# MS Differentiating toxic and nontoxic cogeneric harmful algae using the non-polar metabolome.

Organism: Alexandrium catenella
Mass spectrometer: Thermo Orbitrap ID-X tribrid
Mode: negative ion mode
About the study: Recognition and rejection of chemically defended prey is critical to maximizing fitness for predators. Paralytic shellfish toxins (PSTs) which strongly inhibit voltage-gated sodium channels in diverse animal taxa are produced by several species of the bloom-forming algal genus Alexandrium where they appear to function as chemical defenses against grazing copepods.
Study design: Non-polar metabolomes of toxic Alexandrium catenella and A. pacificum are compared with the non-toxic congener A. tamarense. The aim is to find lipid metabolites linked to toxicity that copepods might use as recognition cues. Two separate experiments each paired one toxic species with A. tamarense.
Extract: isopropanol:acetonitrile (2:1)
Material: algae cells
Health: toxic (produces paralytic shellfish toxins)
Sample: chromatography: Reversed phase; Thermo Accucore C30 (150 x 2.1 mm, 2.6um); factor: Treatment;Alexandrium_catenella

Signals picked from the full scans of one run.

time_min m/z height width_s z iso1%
1.62 1052.711 2.8e5 4 - -
1.62 477.271 2.0e5 5 1 30
1.62 276.992 1.1e5 55 - -
1.62 359.222 1.0e5 8 - -
1.62 194.989 9.3e4 14 - -
1.63 566.354 1.5e5 6 - -
1.63 1087.684 9.4e4 4 - -
1.63 1054.708 9.3e4 2 - -
1.65 707.344 2.4e5 10 1 48
1.65 1100.714 2.3e5 5 - -
1.65 341.004 1.6e5 45 - -
1.67 249.150 1.6e5 6 - -
1.67 578.248 1.2e5 5 - -
1.67 737.326 1.2e5 7 - -
1.67 466.295 1.0e5 6 - -
1.68 618.960 1.6e5 7 - -
1.68 346.144 1.1e5 6 - -
1.69 771.381 2.5e5 6 - -
1.69 546.335 1.8e5 3 1 57
1.69 464.256 1.7e5 4 1 28
1.69 173.435 1.5e5 8 - -
1.69 411.254 1.5e5 6 1 36
1.69 377.266 1.0e5 4 - -
1.69 213.015 1.0e5 18 - -
1.70 397.238 3.5e5 6 1 30
1.70 675.355 3.0e5 8 1 21
1.70 1235.719 2.3e5 6 1 90
1.70 327.190 8.7e4 7 - -
1.70 422.328 8.4e4 6 - -
1.71 720.344 2.5e5 8 1 44
1.71 612.329 1.9e5 7 1 36
1.71 537.308 1.1e5 4 - -
1.71 1706.047 9.2e4 4 1 99
1.72 365.248 5.2e5 6 1 32
1.72 1144.680 5.1e5 5 1 64
1.72 1729.099 4.9e5 4 1 101
1.72 441.253 4.8e5 6 1 23
1.72 413.270 2.5e5 4 1 33
1.72 1157.703 2.0e5 3 1 56
1.72 501.287 1.9e5 6 1 28
